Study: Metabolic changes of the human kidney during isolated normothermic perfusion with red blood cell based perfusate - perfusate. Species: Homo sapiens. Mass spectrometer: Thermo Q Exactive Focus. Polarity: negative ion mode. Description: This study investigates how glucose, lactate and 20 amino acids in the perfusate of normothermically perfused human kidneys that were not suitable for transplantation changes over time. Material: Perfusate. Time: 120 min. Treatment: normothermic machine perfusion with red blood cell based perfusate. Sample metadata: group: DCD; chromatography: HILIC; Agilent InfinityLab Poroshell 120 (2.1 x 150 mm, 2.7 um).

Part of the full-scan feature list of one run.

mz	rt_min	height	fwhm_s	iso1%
89.001	5.23	8.8e4	1	-
181.062	5.23	3.5e4	8	-
89.042	5.23	3.1e4	6	-
89.047	5.26	1.9e5	3	-
158.956	5.26	9.5e4	258	-
194.993	5.27	3.5e4	25	-
118.927	5.27	3.9e4	3	-
89.042	5.28	4.2e4	5	-
145.050	5.29	7.2e4	82	-
283.082	5.31	4.6e4	31	-
220.873	5.32	4.0e4	63	-
131.061	5.33	5.3e4	227	-
89.046	5.34	2.5e5	1	-
89.001	5.34	1.5e5	3	10
89.002	5.35	2.4e5	2	-
189.046	5.35	8.7e4	12	-
164.091	5.35	5.7e4	247	-
118.927	5.35	4.5e4	5	-
71.014	5.35	3.9e4	10	-
89.047	5.36	2.7e5	5	-
118.005	5.37	4.8e4	281	-
187.001	5.38	4.5e4	47	-
115.921	5.40	1.3e5	57	-
187.111	5.40	3.5e4	14	-
167.837	5.40	1.1e5	20	-
160.954	5.40	8.7e4	270	-
181.062	5.40	5.8e4	7	-
118.927	5.40	4.2e4	4	-
89.047	5.41	2.6e5	1	-
92.011	5.42	3.4e4	10	-
89.042	5.42	6.0e4	2	-
192.998	5.42	4.9e4	24	-
149.993	5.42	4.7e4	53	-
89.001	5.43	1.4e5	2	-
194.093	5.43	6.3e4	234	-
105.019	5.43	5.2e4	32	-
251.115	5.44	8.0e4	36	-
181.062	5.44	5.0e4	2	-
217.854	5.44	3.6e4	144	-
209.129	5.44	3.1e4	140	-
